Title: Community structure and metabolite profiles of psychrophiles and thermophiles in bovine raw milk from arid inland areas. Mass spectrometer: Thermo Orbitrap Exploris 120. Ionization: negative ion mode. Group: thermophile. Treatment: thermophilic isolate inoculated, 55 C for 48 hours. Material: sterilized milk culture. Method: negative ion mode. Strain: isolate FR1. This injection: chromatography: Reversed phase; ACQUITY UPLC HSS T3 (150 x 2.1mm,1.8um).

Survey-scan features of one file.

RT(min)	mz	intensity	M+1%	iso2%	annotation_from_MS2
0.88	295.141	3.0e5	13	-
0.88	100.934	4.0e5	-	-
0.89	182.046	9.2e5	8	-
0.89	248.961	6.7e5	5	-
0.89	316.949	4.4e5	7	-
0.90	112.986	5.2e6	2	1
0.90	100.934	4.5e5	-	-
0.90	180.974	3.7e5	5	-
1.01	116.929	6.7e5	-	-
1.06	116.929	8.6e5	-	-
1.07	272.884	4.5e5	-	-
1.08	112.986	4.8e5	-	-
1.09	116.929	9.3e5	-	-
1.12	173.046	2.1e6	8	1	C7H9O5-
1.12	137.036	3.3e5	7	-
1.13	295.141	4.4e5	14	3
1.13	339.167	3.6e5	16	-	C14H27O9-
1.14	162.979	3.0e6	13	-
1.14	326.965	1.5e6	13	8
1.14	158.083	5.7e5	8	-
1.14	325.097	4.8e5	14	6	C12H21O8S-
1.14	300.985	4.0e5	14	8
1.15	116.929	1.1e6	-	-
1.18	116.929	1.3e6	-	-
1.29	116.929	1.4e6	-	-
1.32	116.929	1.3e6	0	-
1.38	116.929	1.3e6	-	-
1.41	151.041	4.4e6	9	1
1.41	116.929	1.4e6	-	-
1.42	194.906	4.5e6	-	-
1.43	195.906	7.4e5	-	-
1.43	272.884	5.3e5	-	-
1.43	326.965	3.3e5	16	11
1.48	116.929	1.3e6	-	-
1.59	116.929	1.2e6	0	-
1.61	233.140	3.2e5	13	-	C11H21O5-
1.63	116.929	1.2e6	-	-
1.66	116.929	1.2e6	-	-
1.77	198.033	3.0e5	10	33	C9H9ClNO2-
1.97	116.929	9.8e5	-	-
2.05	158.979	6.0e5	-	-
2.22	116.929	8.8e5	-	-
2.43	116.929	8.7e5	-	-
3.11	174.957	6.7e5	-	-	CH3O8S-
3.56	197.028	2.9e5	11	4
3.63	116.929	9.5e5	-	-
3.67	207.013	1.1e7	10	4
3.67	546.266	3.9e6	32	6
3.68	384.251	8.3e5	19	3	C19H34N3O5-
3.68	456.182	4.4e5	29	7
3.68	116.929	9.3e5	-	-
3.68	374.222	3.2e5	18	33
3.70	197.028	9.3e5	10	4
3.71	339.112	1.5e7	15	4	C13H23O8S-
3.71	648.355	4.2e5	-	-
3.72	641.184	3.2e5	-	-
3.72	393.055	3.7e5	-	-
3.72	664.270	7.0e5	-	-
3.72	407.033	3.3e5	-	-
3.73	309.102	4.8e8	14	4	C12H21O7S-
3.73	178.966	6.1e5	-	-	C4H3O6S-
3.73	951.290	4.0e5	59	60
3.73	409.027	6.3e6	23	8
3.73	619.212	4.4e6	32	13	C24H43O14S2-
3.73	377.077	6.3e5	-	-
3.75	692.301	1.7e6	34	-
3.77	116.929	4.8e5	-	-
3.78	207.013	1.8e7	10	4
3.78	306.938	5.9e5	18	-
3.78	134.895	3.6e5	-	-
3.79	116.929	1.0e6	-	-
3.81	116.929	1.1e6	-	-
3.86	259.156	2.0e6	14	2	C13H23O5-
3.88	116.929	1.1e6	-	-
3.90	194.906	2.4e6	-	-
3.90	195.906	4.1e5	-	-
3.93	569.267	2.0e6	39	10
3.93	497.336	1.4e6	29	5
3.93	514.326	7.6e5	27	6
3.93	451.330	4.7e5	23	5
3.93	487.307	1.2e6	26	32
3.97	243.161	9.8e5	14	-
3.98	761.440	4.2e5	42	-
3.98	393.055	3.1e5	17	-
3.98	309.102	1.1e8	14	4	C12H21O7S-
3.98	692.301	1.4e6	35	14
3.98	665.334	1.1e6	30	-
3.98	265.112	8.7e5	12	6
3.98	619.212	7.1e5	30	11	C24H43O14S2-
3.98	409.027	6.8e5	24	17
3.98	664.270	5.3e5	27	15
3.98	355.225	4.0e5	28	-	C18H31N2O5-
3.99	173.046	1.6e6	-	-	C7H9O5-
3.99	377.077	4.6e5	23	12
4.02	221.028	3.7e6	12	5	C11H9O3S-
4.03	786.450	9.5e5	50	16
4.04	610.420	1.7e6	36	8
4.04	682.351	1.4e6	45	14
4.04	600.392	1.2e6	33	35
4.04	627.411	5.7e5	33	8
